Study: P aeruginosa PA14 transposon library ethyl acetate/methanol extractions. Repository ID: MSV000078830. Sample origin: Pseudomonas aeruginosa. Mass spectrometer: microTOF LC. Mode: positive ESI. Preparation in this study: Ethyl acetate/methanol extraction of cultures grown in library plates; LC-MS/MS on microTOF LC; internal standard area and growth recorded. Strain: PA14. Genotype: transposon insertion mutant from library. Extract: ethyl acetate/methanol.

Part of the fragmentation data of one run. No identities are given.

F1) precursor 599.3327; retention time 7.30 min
very strong (over 70%): 599.3243 | medium (10 to 30%): 260.1627 | weak (up to 10%): 235.0463 / 257.2152 / 261.0526 / 261.1693 / 274.1795 / 286.1766 / 288.2016 / 309.1166 / 343.0482 / 396.1725 / 416.1461 / 428.4881 / 429.3165 / 466.2162 / 489.2946 / 497.2789 / 506.3600 / 561.5142 / 562.3604 / 564.4937 / 565.0087 / 565.5239 / 581.3979 / 595.5145 / 596.5260 / 597.4100

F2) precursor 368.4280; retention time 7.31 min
very strong (over 70%): 324.3273 | strong (30 to 70%): 179.1434 / 182.0299 / 227.1733 / 238.1196 / 268.2592 / 284.3207 / 354.2472

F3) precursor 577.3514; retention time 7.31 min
very strong (over 70%): 449.2192 / 505.2812 | strong (30 to 70%): 393.1577 / 450.2311 | medium (10 to 30%): 327.2149 / 337.1033 / 353.0805 / 371.1682 / 465.2204 / 506.2842 / 561.3350 / 577.3599 | weak (up to 10%): 125.1286 / 163.1488 / 172.1158 / 175.1309 / 223.0992 / 259.0432 / 310.2158 / 317.1192 / 325.2922 / 338.1311 / 394.1958 / 413.2646 / 466.2040 / 557.4285 / 574.3572 / 575.3821

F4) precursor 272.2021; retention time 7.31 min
very strong (over 70%): 272.1992 | strong (30 to 70%): 184.0749 / 270.1886 | medium (10 to 30%): 159.0680 / 172.0727 / 185.0805 / 188.0719 | weak (up to 10%): 146.0656 / 162.0814 / 168.0721 / 169.0771 / 173.0704 / 175.0731 / 178.2147 / 186.0478 / 186.1066 / 207.9517 / 212.1456 / 254.3100

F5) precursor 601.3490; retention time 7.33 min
very strong (over 70%): 601.3422 | weak (up to 10%): 95.0890 / 133.0976 / 187.0696 / 199.1317 / 235.0318 / 258.0955 / 259.9625 / 260.1707 / 261.1575 / 275.1200 / 288.1912 / 291.1093 / 309.1283 / 331.1010 / 332.2967 / 335.1728 / 342.1874 / 356.3383 / 375.2075 / 401.6600 / 405.0908 / 429.2643 / 474.3808 / 505.2856 / 552.0548 / 552.4443 / 599.3264

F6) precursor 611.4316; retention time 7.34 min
very strong (over 70%): 611.4247 | medium (10 to 30%): 270.1839 / 270.2887 / 277.2492 / 431.2740 | weak (up to 10%): 204.0730 / 228.1354 / 255.1547 / 260.1475 / 261.1766 / 272.2624 / 277.1643 / 279.1522 / 294.1623 / 297.1214 / 307.0696 / 309.2067 / 352.2591 / 481.3896 / 510.2839 / 569.5335 / 579.3871 / 582.7828 / 591.4316 / 592.5792 / 596.9784 / 608.4171 / 608.5900

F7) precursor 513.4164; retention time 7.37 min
very strong (over 70%): 513.4101 | weak (up to 10%): 116.0591 / 151.1394 / 162.0573 / 172.1118 / 211.0945 / 212.0810 / 222.1200 / 258.1569 / 260.1681 / 283.2567 / 286.2683 / 288.0397 / 295.2347 / 355.3163 / 401.4046 / 451.4529 / 473.1166 / 477.4400 / 478.4154 / 483.3775 / 509.5499 / 510.6008 / 510.7355 / 511.4052 / 511.6575

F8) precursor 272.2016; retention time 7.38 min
very strong (over 70%): 272.1990 | strong (30 to 70%): 184.0747 / 270.1824 | medium (10 to 30%): 159.0708 / 172.0762 / 175.0637 / 186.0548 | weak (up to 10%): 134.0595 / 146.0658 / 160.0709 / 168.0760 / 169.0774 / 173.0790 / 176.0687 / 185.0854 / 187.0885 / 188.0560 / 198.0861 / 199.0868 / 214.1094 / 225.1511 / 242.1499 / 249.9382 / 259.1923

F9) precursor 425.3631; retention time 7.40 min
very strong (over 70%): 425.3593 | strong (30 to 70%): 423.3232 | medium (10 to 30%): 407.2982 | weak (up to 10%): 137.1394 / 145.0965 / 147.1150 / 226.2230 / 283.2774 / 295.1464 / 355.2914 / 365.2481 / 366.2477 / 369.2914 / 391.2563 / 398.9936 / 410.3152 / 418.9461 / 421.1500 / 422.3843 / 423.0208 / 423.1240 / 423.4904

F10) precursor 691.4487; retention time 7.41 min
very strong (over 70%): 251.0923 | strong (30 to 70%): 205.0841 / 269.1000 / 631.4111 | medium (10 to 30%): 159.0793 / 189.0919 / 223.0943 / 233.0789 / 234.0813 / 270.1078 / 286.1858 / 325.1632 / 407.1671 / 519.2931 / 571.3895 / 632.4341 / 633.4258 / 688.4722 / 689.4780 | weak (up to 10%): 161.0927 / 174.1284 / 187.0693 / 206.0697 / 248.1271 / 252.0942 / 260.1618 / 427.2320 / 576.3635

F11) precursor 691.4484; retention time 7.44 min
very strong (over 70%): 251.0932 / 269.1020 / 691.4382 | strong (30 to 70%): 233.0785 / 631.4168 / 688.4777 | medium (10 to 30%): 205.0860 / 216.1380 / 223.0899 / 252.0891 / 253.0976 / 260.1638 / 270.0953 / 325.1646 / 404.2013 / 517.3344 / 571.4097 / 579.3055 / 599.5038 / 632.4265 / 688.9809 / 689.5055 | weak (up to 10%): 132.0963 / 141.0637 / 243.2123 / 308.1465 / 519.2872 / 535.3245

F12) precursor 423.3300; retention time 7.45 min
very strong (over 70%): 407.2942 | medium (10 to 30%): 121.1047 / 219.2131 / 252.0891 / 303.2948 / 319.3193 / 336.2121 / 377.2675 / 391.2592 / 393.2799 / 408.3039 / 420.3441 / 421.3278

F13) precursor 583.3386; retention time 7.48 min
very strong (over 70%): 583.3308 | strong (30 to 70%): 225.0765 | medium (10 to 30%): 497.2830 / 539.3253 | weak (up to 10%): 107.0933 / 147.1078 / 157.0738 / 177.0938 / 179.0506 / 189.0541 / 192.0986 / 193.1336 / 197.1052 / 207.0667 / 208.1270 / 219.1663 / 226.0802 / 246.1540 / 299.1469 / 381.2823 / 399.4282 / 432.6922 / 441.2340 / 453.2973 / 498.2810 / 569.1846 / 580.5499 / 581.4363

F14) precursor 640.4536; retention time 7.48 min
very strong (over 70%): 640.4459 | medium (10 to 30%): 83.0882 / 122.0960 / 183.1156 / 260.1582 / 264.1211 / 272.1997 / 283.2606 / 306.1549 / 496.4847 / 497.3373 / 590.2086 / 599.3309 / 637.5001 | weak (up to 10%): 133.0947 / 201.0796 / 265.2618 / 310.2617 / 355.1006 / 363.1695 / 416.0954 / 419.2479 / 466.1986 / 595.3920 / 637.3428 / 638.5440

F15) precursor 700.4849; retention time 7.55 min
very strong (over 70%): 700.4753 | strong (30 to 70%): 320.1456 | medium (10 to 30%): 164.0839 / 168.1007 / 219.1376 / 228.1376 / 246.1480 / 256.1330 / 274.1422 / 304.1835 / 363.1688 / 395.1840 / 416.1932 / 417.2005 / 427.3119 / 529.3110 / 640.4660 / 641.4741 / 661.9470 | weak (up to 10%): 130.1548 / 201.1309 / 260.1680 / 288.2074 / 302.1414 / 443.3231 / 528.3498 / 614.4217 / 659.2930

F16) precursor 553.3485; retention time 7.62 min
very strong (over 70%): 497.2745 / 550.6276 | strong (30 to 70%): 551.6327 | medium (10 to 30%): 298.3494 / 364.2026 / 498.2724 | weak (up to 10%): 288.2024 / 325.2127 / 355.3288 / 365.2495 / 416.3944 / 441.2111 / 457.3503 / 513.2117 / 515.3076 / 551.4649

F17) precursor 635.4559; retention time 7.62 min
very strong (over 70%): 635.4479 | medium (10 to 30%): 122.0950 | weak (up to 10%): 227.0971 / 233.1402 / 255.2292 / 311.2954 / 340.2099 / 469.4383 / 509.3105 / 633.4073

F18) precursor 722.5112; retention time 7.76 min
very strong (over 70%): 685.4323 | strong (30 to 70%): 495.2621 / 496.2640 / 551.3239 / 607.3967 | medium (10 to 30%): 439.1928 / 608.3986 / 631.4099 / 663.4583 / 664.4551 / 686.4376 | weak (up to 10%): 147.1227 / 229.1468 / 327.0914 / 363.1558 / 383.1374 / 384.1628 / 440.2100 / 498.2453 / 552.3140 / 553.3121 / 609.3896 / 665.4594 / 685.6977 / 719.4576

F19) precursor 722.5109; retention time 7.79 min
very strong (over 70%): 685.4293 | strong (30 to 70%): 439.1942 / 495.2666 | medium (10 to 30%): 496.2660 / 551.3330 / 552.3402 / 607.3904 | weak (up to 10%): 319.6959 / 383.1364 / 384.1627 / 440.2192 / 441.2059 / 497.2849 / 497.4366 / 553.3350 / 557.8666 / 606.4228 / 608.3916 / 609.3930 / 663.4722 / 664.4760 / 665.4786 / 683.5886 / 686.4367 / 703.4286 / 712.7062

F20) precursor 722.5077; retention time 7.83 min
very strong (over 70%): 685.4415 | strong (30 to 70%): 607.3895 | medium (10 to 30%): 383.1418 / 439.2041 / 495.2699 / 496.2764 / 551.3306 / 552.3340 / 608.4021 / 663.4461 | weak (up to 10%): 241.2099 / 383.8271 / 440.2152 / 497.2619 / 553.3420 / 567.6671 / 609.4003 / 610.4502 / 641.5620 / 664.4830 / 685.9719 / 686.4384

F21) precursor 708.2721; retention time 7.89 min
very strong (over 70%): 667.2332 | strong (30 to 70%): 495.2651 / 669.2310 | medium (10 to 30%): 433.1117 / 439.1964 / 440.2025 / 461.0593 / 496.2650 / 551.3193 / 607.3880 / 651.2088 / 652.2073 / 663.4501 / 668.2344 / 670.2173 | weak (up to 10%): 279.1130 / 299.0277 / 317.0282 / 333.0479 / 385.0829 / 434.1198 / 497.2632 / 552.3268 / 608.4034 / 611.1733 / 632.4847 / 642.9149 / 653.1983

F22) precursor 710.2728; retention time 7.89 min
very strong (over 70%): 667.2388 | strong (30 to 70%): 495.2651 / 551.3260 / 607.3904 / 668.2424 / 669.2328 | medium (10 to 30%): 299.0261 / 383.0886 / 439.2031 / 496.2766 / 552.3237 / 608.3890 / 651.2026 / 663.4510 / 670.2307 / 671.2100 | weak (up to 10%): 333.0659 / 335.0532 / 385.0703 / 433.1355 / 440.2079 / 461.0645 / 497.2715 / 554.9336 / 653.2109 / 654.2133 / 665.4485 / 685.2380

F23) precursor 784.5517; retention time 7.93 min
very strong (over 70%): 122.0982 | strong (30 to 70%): 123.0973 | medium (10 to 30%): 125.1004 / 345.2129 / 495.2578 / 551.3329 / 607.3804 / 782.5310 | weak (up to 10%): 228.1934 / 253.1025 / 275.1097 / 304.0394 / 315.1646 / 326.1443 / 333.1225 / 366.2245 / 405.2067 / 440.2022 / 497.3654 / 552.3334 / 614.3563 / 633.4159 / 663.4385 / 664.5003 / 697.4735

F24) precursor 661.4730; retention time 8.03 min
very strong (over 70%): 225.0758 | strong (30 to 70%): 601.4468 | medium (10 to 30%): 179.0751 / 197.0755 / 207.0670 / 226.0822 / 260.1676 / 292.1537 / 298.2316 / 307.7284 / 377.1837 / 405.4108 / 434.2433 / 438.2106 / 439.1893 / 452.0887 / 475.1021 / 479.5165 / 489.3071 / 490.3409 / 495.2512 / 500.4249 / 506.7184 / 549.3405 / 550.3451 / 602.4465 / 659.5284 | weak (up to 10%): 317.1811

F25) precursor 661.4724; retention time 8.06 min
very strong (over 70%): 225.0749 | medium (10 to 30%): 133.0632 / 161.0511 / 179.0703 / 189.0541 / 207.0713 / 226.0846 / 243.0847 / 377.1899 / 437.2095 / 489.3073 / 549.3331 / 550.3371 / 601.4395 / 658.5078 | weak (up to 10%): 151.0817 / 180.0741 / 197.0803 / 198.0800 / 244.0870 / 266.0707 / 319.1588 / 378.1999 / 436.2238 / 439.2035 / 592.3597 / 603.4486 / 607.3618

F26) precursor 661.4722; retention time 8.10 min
very strong (over 70%): 225.0753 | strong (30 to 70%): 179.0731 / 489.3152 / 551.3326 / 658.4933 / 659.4971 | medium (10 to 30%): 89.0592 / 153.0569 / 158.0971 / 189.0443 / 207.0671 / 226.0822 / 227.0816 / 228.2116 / 243.0889 / 269.0944 / 355.2189 / 377.2034 / 405.1664 / 437.2070 / 439.1978 / 491.3390 / 516.6661 / 545.5276 / 547.3752 / 549.3339 / 601.4334 / 607.3959

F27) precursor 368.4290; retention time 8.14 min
very strong (over 70%): 368.4246 | weak (up to 10%): 236.1376 / 280.1972 / 324.3180 / 337.8743

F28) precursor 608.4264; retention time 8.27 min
very strong (over 70%): 608.4227 | weak (up to 10%): 140.0442 / 186.0519 / 221.0868 / 281.0631 / 299.0707 / 343.2038 / 354.3334 / 419.2361 / 563.5133 / 605.4294

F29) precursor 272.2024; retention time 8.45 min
very strong (over 70%): 272.2010 | medium (10 to 30%): 159.0677 / 168.0814 / 172.0769 / 184.0726 / 185.0817 / 186.0820 / 198.0893 / 270.1861 | weak (up to 10%): 104.0412 / 150.8650 / 160.0751 / 173.0770 / 176.8812 / 188.0783 / 188.1780 / 189.0831 / 201.1060 / 202.0562 / 210.1265 / 215.1081 / 227.1156 / 252.1696 / 253.1321 / 270.0864

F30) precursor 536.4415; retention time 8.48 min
very strong (over 70%): 157.0999 | strong (30 to 70%): 119.0859 / 145.0991 / 171.1177 / 183.1142 / 184.1165 / 197.1309 / 210.1363 / 237.1678 | medium (10 to 30%): 117.0704 / 133.1023 / 158.1053 / 159.1185 / 169.0993 / 173.1223 / 175.1464 / 185.1234 / 194.1026 / 208.1170 / 209.1297 / 211.1516 / 223.1405 / 251.1786 / 253.1941 / 261.1535 / 317.2263 / 495.3418 / 534.4311
